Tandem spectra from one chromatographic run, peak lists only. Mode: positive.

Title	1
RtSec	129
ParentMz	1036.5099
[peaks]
531.2732 ... 100
548.2994 ... 42
1036.5079 ... 24
397.1997 ... 6
119.0855 ... 4
411.1806 ... 3
//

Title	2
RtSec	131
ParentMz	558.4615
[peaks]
523.4340 ... 100
505.4227 ... 72
541.4495 ... 56
225.1853 ... 35
261.2072 ... 32
558.4660 ... 31
487.4227 ... 23
281.2518 ... 22
456.2223 ... 19
498.2459 ... 17
499.2810 ... 16
207.1795 ... 15
299.2562 ... 14
438.2049 ... 13
//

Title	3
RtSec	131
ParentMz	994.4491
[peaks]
489.2167 ... 100
433.1545 ... 51
994.4504 ... 38
506.2406 ... 30
377.0926 ... 24
977.4272 ... 16
865.3016 ... 11
921.3594 ... 10
//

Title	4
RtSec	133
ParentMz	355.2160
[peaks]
295.1944 ... 100
313.2039 ... 39
355.2151 ... 10
331.2151 ... 4
//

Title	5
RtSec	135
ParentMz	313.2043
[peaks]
295.1927 ... 100
313.2038 ... 40
149.0229 ... 24
91.0551 ... 18
205.0871 ... 11
//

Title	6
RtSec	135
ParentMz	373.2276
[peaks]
295.1934 ... 100
313.2044 ... 43
355.2187 ... 19
331.2167 ... 18
271.9373 ... 9
335.2220 ... 9
356.1115 ... 7
313.2323 ... 3
//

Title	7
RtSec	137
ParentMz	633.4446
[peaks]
633.4443 ... 100
573.4136 ... 16
453.1846 ... 9
573.2747 ... 5
377.2012 ... 3
573.3352 ... 2
591.4378 ... 2
573.3096 ... 2
102.1262 ... 2
471.2084 ... 2
353.2025 ... 2
335.1225 ... 2
395.2083 ... 2
476.4196 ... 2
//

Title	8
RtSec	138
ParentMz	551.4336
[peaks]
534.2930 ... 100
295.1952 ... 66
313.2033 ... 31
119.0856 ... 28
551.4340 ... 24
238.1697 ... 18
414.1899 ... 15
237.1646 ... 12
120.0890 ... 11
310.1331 ... 11
133.0674 ... 8
279.1227 ... 7
309.1342 ... 7
491.2148 ... 6
//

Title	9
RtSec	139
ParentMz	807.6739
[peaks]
295.1921 ... 100
551.4304 ... 79
687.3517 ... 72
551.4549 ... 68
313.2013 ... 48
551.2752 ... 30
524.3522 ... 29
569.4473 ... 24
747.3453 ... 21
747.3751 ... 21
807.6835 ... 14
747.4009 ... 14
747.4310 ... 14
649.4414 ... 13
//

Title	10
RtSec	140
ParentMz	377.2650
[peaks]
377.2658 ... 100
256.9638 ... 97
274.9754 ... 32
98.9743 ... 5
313.2068 ... 4
316.9713 ... 4
335.0348 ... 3
321.0279 ... 3
295.2462 ... 3
//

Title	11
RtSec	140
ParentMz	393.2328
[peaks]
393.2379 ... 100
149.0228 ... 66
150.0287 ... 6
151.0264 ... 4
//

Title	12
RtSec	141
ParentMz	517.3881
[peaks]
517.3845 ... 100
461.1845 ... 58
405.1219 ... 27
237.1637 ... 22
239.1639 ... 15
279.1142 ... 12
237.1447 ... 9
321.2473 ... 6
223.0512 ... 5
387.1756 ... 5
271.1972 ... 5
235.1460 ... 4
303.2391 ... 4
281.1236 ... 4
//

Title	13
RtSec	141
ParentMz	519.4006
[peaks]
519.4042 ... 100
295.1947 ... 23
239.1608 ... 17
398.9716 ... 13
501.4047 ... 8
459.2012 ... 8
371.2380 ... 7
502.2061 ... 6
502.2239 ... 6
463.1913 ... 6
433.1504 ... 6
355.1907 ... 5
322.2416 ... 5
276.9473 ... 5
//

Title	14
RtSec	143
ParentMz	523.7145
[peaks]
505.4273 ... 100
506.3544 ... 54
184.0739 ... 51
403.2128 ... 49
487.4238 ... 33
59.0633 ... 22
469.4024 ... 20
463.2206 ... 18
403.2309 ... 13
104.1067 ... 12
185.0777 ... 9
124.9989 ... 8
341.3092 ... 8
88.1160 ... 7
//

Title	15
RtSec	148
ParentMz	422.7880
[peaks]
321.2098 ... 100
387.3096 ... 36
339.2200 ... 30
422.7885 ... 26
313.2716 ... 15
184.0721 ... 10
323.2278 ... 10
381.2347 ... 9
341.2316 ... 6
405.3252 ... 6
240.1003 ... 5
192.9565 ... 4
405.3049 ... 4
239.2376 ... 3
//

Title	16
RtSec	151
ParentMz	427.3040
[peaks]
307.2358 ... 100
59.0630 ... 55
369.1987 ... 52
343.2621 ... 48
325.2436 ... 46
367.1987 ... 19
367.2636 ... 19
321.2013 ... 17
326.2188 ... 6
//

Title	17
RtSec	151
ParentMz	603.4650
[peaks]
321.2102 ... 100
603.4650 ... 77
339.2210 ... 34
//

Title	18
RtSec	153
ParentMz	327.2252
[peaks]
327.2256 ... 100
215.0251 ... 21
152.0599 ... 18
174.9883 ... 14
98.9851 ... 13
153.0683 ... 10
251.0439 ... 10
229.1081 ... 8
309.2097 ... 7
233.0369 ... 6
168.0567 ... 6
151.0539 ... 6
228.0995 ... 5
215.0728 ... 4
//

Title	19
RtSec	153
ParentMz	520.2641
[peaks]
377.0901 ... 100
503.2334 ... 94
433.1522 ... 49
321.0282 ... 36
520.2648 ... 18
147.0206 ... 12
//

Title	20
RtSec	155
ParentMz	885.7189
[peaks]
603.4685 ... 100
321.2093 ... 39
339.2238 ... 25
885.7072 ... 16
825.4456 ... 9
637.3027 ... 9
638.2923 ... 8
638.3232 ... 7
825.3489 ... 5
//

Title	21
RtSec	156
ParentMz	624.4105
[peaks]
59.0630 ... 100
606.4093 ... 43
564.1620 ... 27
589.4456 ... 26
607.4352 ... 24
589.4790 ... 21
506.2979 ... 20
149.0241 ... 14
309.1926 ... 5
//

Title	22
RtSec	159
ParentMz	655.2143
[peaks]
638.3066 ... 100
637.3024 ... 57
582.2448 ... 43
581.2406 ... 33
525.1786 ... 10
526.1821 ... 10
337.0230 ... 5
393.0851 ... 5
//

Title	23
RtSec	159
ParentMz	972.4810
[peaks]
637.3039 ... 100
654.3297 ... 25
972.4777 ... 18
581.2413 ... 15
//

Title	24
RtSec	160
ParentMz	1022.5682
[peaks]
637.3031 ... 100
654.3304 ... 35
581.2396 ... 34
369.2428 ... 29
1022.5706 ... 20
386.2145 ... 13
962.4761 ... 13
385.2198 ... 10
659.2820 ... 6
386.2886 ... 4
960.5143 ... 4
525.1922 ... 4
161.1367 ... 4
386.2664 ... 4
//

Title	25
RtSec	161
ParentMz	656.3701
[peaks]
639.3105 ... 100
583.2481 ... 34
582.2453 ... 12
638.3071 ... 9
527.1864 ... 8
526.1837 ... 5
//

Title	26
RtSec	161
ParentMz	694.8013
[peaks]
579.5335 ... 100
637.3053 ... 43
581.2403 ... 25
694.8026 ... 20
634.4286 ... 19
407.2661 ... 9
686.2897 ... 9
686.3124 ... 7
656.2664 ... 5
634.4648 ... 5
592.5103 ... 5
677.4988 ... 4
628.2372 ... 4
184.0750 ... 3
//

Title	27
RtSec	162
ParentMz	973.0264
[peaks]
637.3045 ... 100
638.3087 ... 41
654.3301 ... 24
581.2418 ... 17
655.3323 ... 11
582.2465 ... 6
525.1781 ... 3
//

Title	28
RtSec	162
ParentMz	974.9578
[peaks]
637.3022 ... 100
659.2858 ... 48
974.9586 ... 37
638.3080 ... 37
639.3085 ... 24
581.2425 ... 17
654.3301 ... 10
640.3112 ... 9
644.3140 ... 8
582.2366 ... 8
662.3217 ... 8
655.3357 ... 7
661.3246 ... 7
641.3146 ... 6
//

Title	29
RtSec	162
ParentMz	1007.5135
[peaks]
637.3044 ... 100
724.4089 ... 55
654.3329 ... 16
581.2417 ... 15
1007.5236 ... 14
947.5239 ... 10
676.2578 ... 5
947.4861 ... 5
677.2684 ... 4
88.1133 ... 4
737.2795 ... 3
//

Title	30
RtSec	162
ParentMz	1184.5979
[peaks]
531.2742 ... 100
1184.5978 ... 45
548.2979 ... 13
637.3037 ... 7
397.2017 ... 5
411.1824 ... 3
//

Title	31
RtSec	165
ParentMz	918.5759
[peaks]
637.3029 ... 100
918.5761 ... 64
581.2405 ... 26
525.1771 ... 3
282.2796 ... 3
//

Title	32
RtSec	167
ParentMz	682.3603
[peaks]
682.3594 ... 100
581.2469 ... 35
637.3110 ... 24
525.1793 ... 7
525.2024 ... 5
393.0849 ... 3
469.1156 ... 2
401.1931 ... 2
//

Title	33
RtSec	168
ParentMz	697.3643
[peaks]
637.3032 ... 100
697.3623 ... 85
581.2465 ... 42
525.1912 ... 9
637.4611 ... 8
635.4249 ... 6
59.0625 ... 5
525.1711 ... 5
638.3102 ... 5
393.0872 ... 5
//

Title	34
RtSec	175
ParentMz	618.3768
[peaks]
618.3737 ... 100
88.1135 ... 42
531.2787 ... 11
102.1310 ... 4
337.2350 ... 3
88.0780 ... 3
119.0884 ... 2
464.2023 ... 2
338.2350 ... 2
531.2529 ... 2
//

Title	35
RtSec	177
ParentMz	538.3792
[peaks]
482.1603 ... 100
521.4130 ... 57
211.0180 ... 39
184.0735 ... 34
212.0231 ... 20
275.9926 ... 16
481.1613 ... 14
223.1727 ... 14
229.0267 ... 13
505.0981 ... 12
274.9876 ... 12
223.0642 ... 12
503.4169 ... 11
230.0302 ... 11
//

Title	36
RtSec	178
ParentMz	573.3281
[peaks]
453.1866 ... 100
555.3572 ... 66
555.4529 ... 50
452.9521 ... 45
414.9586 ... 43
408.9118 ... 43
338.9668 ... 39
513.1791 ... 32
513.2814 ... 32
451.1832 ... 30
59.0618 ... 27
330.8865 ... 26
119.0837 ... 23
486.9781 ... 16
//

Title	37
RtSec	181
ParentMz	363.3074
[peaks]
363.3028 ... 100
259.0406 ... 64
346.0128 ... 62
258.9997 ... 38
172.9469 ... 33
198.9806 ... 26
260.9925 ... 24
233.0036 ... 20
156.9606 ... 17
198.9729 ... 14
98.9711 ... 13
242.9792 ... 10
242.9957 ... 5
59.0600 ... 3
//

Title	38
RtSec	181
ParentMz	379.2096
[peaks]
214.9523 ... 100
232.9622 ... 59
274.9890 ... 34
256.9975 ... 15
196.9377 ... 10
336.9711 ... 10
172.9395 ... 10
276.9708 ... 9
149.0251 ... 9
319.0031 ... 7
276.9531 ... 6
256.9596 ... 6
274.9638 ... 3
258.9736 ... 3
//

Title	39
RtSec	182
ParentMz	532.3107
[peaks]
119.0852 ... 100
120.0892 ... 42
237.1633 ... 32
133.0641 ... 25
398.2009 ... 18
412.1846 ... 17
307.1148 ... 16
263.1300 ... 12
264.1301 ... 10
195.1148 ... 9
397.2016 ... 9
279.1213 ... 9
134.0683 ... 6
69.0365 ... 6
//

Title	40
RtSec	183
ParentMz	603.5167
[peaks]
603.5157 ... 100
323.2780 ... 25
543.3667 ... 6
561.3710 ... 4
439.2061 ... 2
319.2123 ... 2
435.1681 ... 1
541.3606 ... 1
543.3935 ... 1
483.2815 ... 1
323.2987 ... 1
//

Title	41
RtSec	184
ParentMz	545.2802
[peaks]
435.1730 ... 100
229.0032 ... 44
183.0426 ... 20
379.1040 ... 17
545.2731 ... 17
165.0319 ... 11
442.3452 ... 9
183.0591 ... 9
274.0726 ... 7
447.3743 ... 7
144.9460 ... 4
//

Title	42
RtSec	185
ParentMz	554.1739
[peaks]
371.1013 ... 100
355.0688 ... 74
223.0633 ... 26
281.0495 ... 22
266.9967 ... 17
207.0308 ... 14
445.1197 ... 13
537.1439 ... 11
285.0068 ... 9
341.0223 ... 8
297.0801 ... 7
225.0450 ... 5
389.9074 ... 4
371.1629 ... 4
//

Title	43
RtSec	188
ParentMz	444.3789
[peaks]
324.2334 ... 100
342.2365 ... 52
59.0629 ... 24
384.2526 ... 23
444.3819 ... 22
323.2253 ... 21
341.2352 ... 15
427.3403 ... 12
402.2626 ... 11
310.2098 ... 9
426.2571 ... 7
367.2737 ... 7
427.3199 ... 4
311.2038 ... 4
//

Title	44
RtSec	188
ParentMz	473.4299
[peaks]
455.3944 ... 100
413.2659 ... 89
189.1017 ... 67
219.1760 ... 54
220.1804 ... 40
88.1115 ... 40
384.1514 ... 36
149.0337 ... 28
189.0416 ... 19
165.0775 ... 17
59.0618 ... 17
150.0311 ... 17
195.0388 ... 13
455.4218 ... 10
//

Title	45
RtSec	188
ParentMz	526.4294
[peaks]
526.4217 ... 100
327.2004 ... 72
406.2311 ... 42
466.2514 ... 28
466.2407 ... 17
508.3854 ... 14
375.2768 ... 12
133.0871 ... 9
500.2716 ... 7
424.2432 ... 6
406.2551 ... 6
177.1138 ... 6
392.2151 ... 6
88.1146 ... 6
//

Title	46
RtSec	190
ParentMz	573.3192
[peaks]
573.3204 ... 100
161.1344 ... 38
411.1711 ... 19
133.1041 ... 11
119.0839 ... 9
263.1268 ... 7
121.0964 ... 6
556.3118 ... 5
119.0928 ... 3
195.0366 ... 3
187.1551 ... 3
155.0271 ... 2
323.2255 ... 2
//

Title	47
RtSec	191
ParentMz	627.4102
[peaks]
219.1733 ... 100
627.4021 ... 69
165.0885 ... 16
283.1292 ... 16
567.3930 ... 5
//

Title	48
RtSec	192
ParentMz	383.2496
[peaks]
323.2249 ... 100
341.2363 ... 47
383.2509 ... 37
359.2487 ... 4
//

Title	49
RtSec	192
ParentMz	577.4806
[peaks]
559.4670 ... 100
577.4776 ... 94
449.3789 ... 35
541.4723 ... 16
435.3479 ... 16
391.3499 ... 14
431.3532 ... 12
405.3816 ... 11
523.4500 ... 10
463.3827 ... 9
457.1635 ... 9
325.2967 ... 8
125.0977 ... 5
//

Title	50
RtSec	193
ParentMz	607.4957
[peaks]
323.2246 ... 100
607.4951 ... 83
341.2350 ... 45
431.3809 ... 6
359.2386 ... 5
165.0894 ... 4
485.2459 ... 4
487.2112 ... 3
//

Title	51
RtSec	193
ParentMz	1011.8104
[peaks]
667.5165 ... 100
1011.8096 ... 90
727.5391 ... 12
951.7821 ... 5
309.2105 ... 3
685.5228 ... 3
653.4992 ... 3
//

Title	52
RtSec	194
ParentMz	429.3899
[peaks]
383.3254 ... 100
309.2552 ... 60
165.0938 ... 33
369.2030 ... 25
387.2276 ... 17
327.2670 ... 12
149.0964 ... 10
328.0901 ... 8
//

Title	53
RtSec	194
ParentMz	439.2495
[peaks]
338.2034 ... 100
356.2133 ... 32
351.3368 ... 8
239.1460 ... 7
336.1805 ... 6
398.2148 ... 3
//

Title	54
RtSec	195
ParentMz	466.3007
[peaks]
431.2665 ... 100
466.3058 ... 78
406.2249 ... 43
449.2700 ... 34
253.2552 ... 21
393.0873 ... 11
449.2845 ... 6
97.1058 ... 5
//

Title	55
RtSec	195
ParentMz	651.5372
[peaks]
651.5391 ... 100
367.2813 ... 66
219.1749 ... 22
399.2927 ... 22
184.0713 ... 9
615.4236 ... 6
609.5209 ... 6
591.4133 ... 6
203.1456 ... 5
307.2376 ... 4
307.2809 ... 3
//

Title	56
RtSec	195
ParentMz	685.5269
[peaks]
685.5360 ... 100
433.2374 ... 86
644.4484 ... 60
565.2119 ... 56
172.0315 ... 54
625.3965 ... 44
219.1737 ... 35
214.0837 ... 34
341.1607 ... 33
625.3101 ... 29
430.0882 ... 24
625.2025 ... 15
327.2854 ... 11
326.0100 ... 11
//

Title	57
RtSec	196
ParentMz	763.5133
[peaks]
763.5116 ... 100
727.5360 ... 37
635.4869 ... 20
667.5130 ... 18
653.4919 ... 18
309.2077 ... 14
383.2468 ... 13
327.2197 ... 13
401.2557 ... 9
419.2252 ... 8
653.5178 ... 8
727.5680 ... 6
437.2281 ... 5
671.5079 ... 4
//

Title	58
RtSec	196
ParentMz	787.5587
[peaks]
787.5577 ... 100
443.2672 ... 97
727.5372 ... 48
667.5150 ... 43
309.2108 ... 12
383.2494 ... 8
461.2832 ... 6
607.4966 ... 6
327.2227 ... 6
401.2542 ... 5
653.4858 ... 4
635.4904 ... 4
503.3197 ... 3
475.2870 ... 3
//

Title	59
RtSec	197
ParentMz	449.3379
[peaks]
393.0677 ... 100
449.3359 ... 93
59.0625 ... 78
389.2577 ... 70
367.2784 ... 57
337.0098 ... 20
407.2626 ... 18
260.9792 ... 17
104.9982 ... 12
413.3319 ... 8
329.2230 ... 7
279.2395 ... 7
336.9971 ... 6
147.1229 ... 6
//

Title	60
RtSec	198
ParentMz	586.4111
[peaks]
569.3798 ... 100
586.4164 ... 22
119.0861 ... 21
289.2526 ... 14
135.0804 ... 9
133.1004 ... 8
526.2663 ... 7
466.2427 ... 7
281.1382 ... 6
273.2593 ... 5
484.2425 ... 5
195.0406 ... 4
219.1789 ... 4
//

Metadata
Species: Homo sapiens
Sample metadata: clinical group: metabolic syndrome; material: plasma; time: visit 4
Dataset: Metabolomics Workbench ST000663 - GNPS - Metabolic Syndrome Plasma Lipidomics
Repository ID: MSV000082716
